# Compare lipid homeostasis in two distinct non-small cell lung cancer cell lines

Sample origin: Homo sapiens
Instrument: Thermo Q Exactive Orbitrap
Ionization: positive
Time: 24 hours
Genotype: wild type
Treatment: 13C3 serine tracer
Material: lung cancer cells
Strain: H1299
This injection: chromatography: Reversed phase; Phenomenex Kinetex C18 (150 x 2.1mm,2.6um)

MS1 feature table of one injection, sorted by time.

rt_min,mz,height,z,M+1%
1.73,307.0437,1.1e6,-,-
1.73,658.7655,5.1e5,-,-
1.73,470.9635,4.5e5,-,-
1.73,660.7627,3.8e5,-,-
1.73,303.9909,3.3e5,-,-
1.73,602.8042,3.1e5,-,-
1.73,388.9096,3.0e5,-,-
1.73,469.8850,2.6e5,-,-
1.73,622.7411,2.5e5,-,-
1.73,288.7684,2.2e5,-,-
1.73,692.9283,2.0e5,-,-
1.73,289.9358,1.8e5,-,-
1.73,461.8146,1.7e5,-,-
1.74,434.8036,7.0e5,-,-
1.74,351.0686,4.0e5,-,-
1.74,332.9988,3.7e5,-,-
1.74,698.7531,2.9e5,-,-
1.74,616.7810,2.3e5,-,-
1.74,545.0181,2.2e5,-,-
1.74,403.8558,1.6e5,-,-
1.75,610.8742,3.8e5,-,-
1.75,320.8835,3.4e5,-,-
1.75,296.8389,3.3e5,-,-
1.75,353.9676,2.4e5,-,-
1.75,380.8898,2.2e5,-,-
1.76,690.8804,9.5e5,-,-
1.76,287.9386,5.6e5,-,-
1.76,376.8450,4.8e5,-,-
1.76,516.8068,4.6e5,-,-
1.76,462.8423,4.3e5,-,-
1.76,318.8864,4.1e5,-,-
1.76,493.9297,3.0e5,-,-
1.76,543.1321,2.0e5,-,-
1.76,634.9180,1.9e5,-,-
1.76,325.9213,1.8e5,-,-
1.76,370.0357,1.6e5,-,-
1.76,293.9800,1.6e5,-,-
1.77,666.8361,9.2e5,-,-
1.77,664.8391,7.2e5,-,-
1.77,600.8069,6.2e5,-,-
